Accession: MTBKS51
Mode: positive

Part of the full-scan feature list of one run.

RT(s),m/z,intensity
1050,688.660,8.5e1
1050,786.635,7.6e1
1050,498.489,7.3e1
1050,755.619,6.6e1
1050,637.642,5.8e1
1050,501.407,1.5e2
1050,464.396,1.1e2
1050,512.499,8.1e1
1050,772.238,7.7e1
1050,763.523,7.6e1
1050,693.487,6.7e1
1050,536.169,4.4e1
1051,686.588,1.6e2
1051,626.543,1.4e2
1051,649.593,1.3e2
1051,629.529,1.2e2
1051,466.408,1.2e2
1051,733.553,1.2e2
1051,452.397,1.1e2
1051,793.562,9.0e1
1051,744.585,8.9e1
1051,450.383,8.7e1
1051,486.396,7.2e1
1051,772.249,6.5e1
1051,774.613,6.5e1
1051,788.611,5.6e1
1051,492.434,1.2e2
1051,568.565,9.9e1
1051,768.657,5.5e1
1052,462.387,8.8e1
1052,474.376,8.6e1
1052,483.363,8.2e1
1052,745.569,6.0e1
1052,689.184,5.6e1
1052,583.593,4.0e1
1052,712.606,1.2e2
1052,671.560,1.1e2
1052,664.654,1.0e2
1052,511.389,7.4e1
1052,701.210,6.7e1
1052,694.495,6.4e1
1053,453.401,1.4e2
1053,682.580,9.8e1
1053,497.473,7.5e1
1053,322.295,3.9e1
1053,336.288,3.9e1
1053,612.518,1.4e2
1053,654.554,1.3e2
1053,643.540,1.3e2
1053,540.537,1.1e2
1053,673.564,1.1e2
1053,726.624,1.0e2
1053,425.372,9.5e1
1053,476.397,9.4e1
1053,692.684,7.7e1
1053,719.542,6.7e1
1053,422.356,6.2e1
1054,700.211,1.3e2
1054,702.537,1.2e2
1054,409.346,9.7e1
1054,554.439,7.1e1
1054,349.285,4.8e1
1054,993.821,3.9e1
1054,650.639,1.3e2
1054,544.456,1.2e2
1054,729.588,9.5e1
1054,399.310,7.1e1
1054,749.532,6.3e1
1054,821.613,4.8e1
1055,560.485,1.5e2
1055,613.511,1.1e2
1055,695.574,9.4e1
1055,403.293,6.5e1
1055,769.636,5.0e1
1055,653.541,1.1e2
1055,660.625,1.1e2
1055,514.420,1.0e2
1055,721.584,9.3e1
1055,660.517,7.8e1
1055,738.629,7.5e1
1055,740.627,7.4e1
1055,718.696,5.8e1
1056,629.522,1.3e2
1056,471.364,1.0e2
1056,697.586,8.2e1
1056,434.356,5.8e1
1056,443.331,1.3e2
1056,512.404,1.2e2
1056,547.372,4.4e1
1057,273.165,1.3e2
1057,229.139,6.2e1
1057,495.351,4.9e1
1057,558.470,1.4e2
1057,489.336,1.3e2
1057,425.365,1.1e2
1057,663.474,9.6e1
1057,525.407,9.5e1
1057,596.603,9.4e1
1057,217.103,9.0e1
1057,666.664,8.3e1
1057,731.580,7.9e1
1057,448.381,6.4e1
1057,790.585,5.7e1
1057,359.235,5.4e1
1058,532.451,1.4e2
1058,478.416,1.3e2
1058,488.389,9.8e1
1058,724.604,6.1e1
1058,570.581,4.4e1
1058,642.556,1.4e2
1058,478.424,1.3e2
1058,582.579,1.1e2
1058,460.362,7.3e1
1058,577.392,6.5e1
1058,549.343,5.3e1
1059,613.517,1.3e2
1059,703.549,1.3e2
1059,719.537,6.4e1
1059,635.421,5.8e1
1059,430.315,4.7e1
1059,413.369,3.8e1
1059,560.492,1.5e2
1059,561.495,1.3e2
1059,639.527,1.2e2
1059,713.589,9.6e1
1059,511.390,7.4e1
1059,422.351,5.9e1
1059,761.588,5.2e1
1060,711.603,9.7e1
1060,394.332,8.4e1
1060,695.554,8.3e1
1060,772.236,6.2e1
1060,750.530,5.6e1
1060,367.311,5.3e1
1060,686.598,1.5e2
1060,611.525,1.5e2
1060,598.502,1.4e2
1060,671.546,1.2e2
1060,452.397,1.2e2
1060,516.422,1.2e2
1060,705.529,1.2e2
1060,405.314,1.0e2
1060,486.386,9.1e1
1060,744.578,7.7e1
1060,402.295,5.5e1
1060,432.337,4.9e1
1060,969.818,3.9e1
1061,790.244,1.6e2
1061,546.476,1.5e2
1061,653.554,1.3e2
1061,683.562,9.6e1
1061,676.657,9.0e1
1061,774.231,7.6e1
1061,754.639,7.5e1
1061,381.321,7.5e1
1061,470.448,6.9e1
1061,763.527,6.2e1
1061,748.572,5.3e1
1061,336.290,5.2e1
1061,610.186,5.2e1
1061,595.497,1.4e2
1061,581.483,1.4e2
1061,512.414,1.4e2
1061,408.344,9.5e1
1061,707.490,9.3e1
1061,380.323,8.3e1
1061,567.560,7.8e1
1061,761.203,4.4e1
1062,589.508,1.6e2
1062,648.620,1.5e2
1062,658.515,1.5e2
1062,622.613,1.5e2
1062,594.581,1.4e2
1062,627.523,1.4e2
1062,619.567,1.2e2
1062,397.340,1.2e2
1062,689.537,1.0e2
1062,462.379,7.8e1
1062,322.292,6.6e1
1062,444.332,5.3e1
1062,430.325,5.2e1
1062,642.547,1.5e2
1062,556.447,1.5e2
1062,452.391,1.4e2
1062,613.511,1.4e2
1062,425.373,1.1e2
1062,540.440,1.0e2
1062,704.552,1.0e2
1062,717.561,8.4e1
1062,758.596,4.5e1
1062,1023.867,4.3e1
1063,499.398,1.5e2
1063,636.629,1.3e2
1063,625.526,1.3e2
1063,511.478,1.2e2
1063,539.422,9.6e1
1063,450.383,9.4e1
1063,462.384,9.3e1
1063,754.627,9.0e1
1063,745.590,7.8e1
